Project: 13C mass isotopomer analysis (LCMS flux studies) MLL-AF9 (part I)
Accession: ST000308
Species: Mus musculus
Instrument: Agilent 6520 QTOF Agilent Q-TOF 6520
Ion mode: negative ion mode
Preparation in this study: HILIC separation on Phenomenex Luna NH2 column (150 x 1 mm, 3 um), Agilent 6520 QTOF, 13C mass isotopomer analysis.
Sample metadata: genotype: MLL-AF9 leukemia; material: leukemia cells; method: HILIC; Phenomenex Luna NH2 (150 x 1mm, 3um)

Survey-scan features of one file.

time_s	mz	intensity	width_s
147	670.421	2.4e3	15
147	614.397	2.2e3	9
147	703.535	2.1e3	52
147	291.068	2.0e3	4
147	649.468	1.8e3	58
147	792.562	1.7e3	9
147	466.143	1.5e3	7
147	676.505	1.4e3	29
147	499.254	1.3e3	5
147	804.400	1.2e3	5
148	820.616	4.0e3	20
148	673.480	3.8e3	65
148	305.080	3.2e3	7
148	832.568	2.3e3	23
148	699.495	2.2e3	60
148	780.534	1.9e3	7
148	835.578	1.4e3	8
148	758.501	1.3e3	26
148	256.059	1.2e3	13
148	538.257	1.2e3	13
149	675.493	2.8e3	59
149	811.539	2.7e3	48
149	618.390	2.1e3	12
149	776.555	1.9e3	23
149	489.277	1.8e3	9
149	619.429	1.7e3	15
149	838.563	1.4e3	12
149	669.606	1.2e3	22
150	642.427	3.3e3	13
150	633.489	2.9e3	39
150	729.559	2.5e3	28
150	813.551	1.4e3	12
151	702.538	3.8e3	68
151	807.564	1.4e3	20
151	230.986	1.3e3	27
151	696.444	1.2e3	14
152	111.019	3.6e3	12
152	845.631	3.1e3	28
152	473.280	3.1e3	6
152	572.382	1.7e3	11
